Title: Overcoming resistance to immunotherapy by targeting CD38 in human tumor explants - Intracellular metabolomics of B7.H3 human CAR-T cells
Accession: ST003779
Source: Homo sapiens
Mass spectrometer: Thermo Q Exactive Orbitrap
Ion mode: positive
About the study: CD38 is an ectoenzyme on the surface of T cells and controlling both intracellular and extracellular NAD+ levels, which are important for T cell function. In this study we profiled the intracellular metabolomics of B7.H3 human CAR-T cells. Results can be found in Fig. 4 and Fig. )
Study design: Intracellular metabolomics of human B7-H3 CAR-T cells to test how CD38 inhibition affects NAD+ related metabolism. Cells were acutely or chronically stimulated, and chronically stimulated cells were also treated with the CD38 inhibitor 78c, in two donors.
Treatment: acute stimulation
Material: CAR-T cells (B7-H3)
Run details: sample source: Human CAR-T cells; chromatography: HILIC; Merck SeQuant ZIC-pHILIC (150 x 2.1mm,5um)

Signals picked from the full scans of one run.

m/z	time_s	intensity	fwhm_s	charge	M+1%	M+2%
167.105	453	7.4e5	14	-	-	-
121.076	453	5.5e5	19	-	-	-
107.060	453	4.6e5	17	-	-	-
286.062	453	3.5e5	17	-	-	-
389.032	453	3.1e5	22	-	-	-
148.087	454	1.9e6	14	-	-	-
150.103	454	1.3e6	14	-	-	-
140.082	454	1.2e6	21	-	-	-
113.071	454	9.3e5	16	-	-	-
142.134	454	4.6e5	50	-	-	-
308.088	454	4.5e5	10	-	-	-
366.054	454	3.8e5	21	-	-	-
448.178	454	3.6e5	7	-	-	-
124.087	455	2.2e6	65	-	-	-
169.061	455	1.2e6	20	1	13	-
123.079	455	1.1e6	19	-	-	-
168.069	455	8.6e5	82	-	-	-
164.082	455	5.5e5	28	-	-	-
197.045	455	4.8e5	17	-	-	-
246.061	455	4.5e5	15	-	-	-
153.090	455	4.4e5	12	-	-	-
168.113	455	3.3e5	34	-	-	-
101.071	455	3.2e5	67	-	-	-
163.098	455	2.9e5	9	-	-	-
122.082	456	2.2e6	7	1	5	-
246.069	456	9.3e5	20	-	-	-
249.135	456	8.4e5	47	-	-	-
236.073	456	5.9e5	10	-	-	-
192.117	456	3.4e5	9	-	-	-
264.080	457	2.9e6	23	1	15	-
367.050	457	1.3e6	22	-	-	-
173.082	457	9.4e5	14	-	-	-
129.092	457	5.9e5	14	-	-	-
289.073	457	4.8e5	22	-	-	-
191.112	457	3.9e5	15	-	-	-
229.155	458	2.5e6	14	1	10	-
119.049	458	1.1e6	13	-	-	-
150.076	458	7.0e5	20	-	-	-
154.061	458	5.3e5	16	-	-	-
444.151	458	3.9e5	12	-	-	-
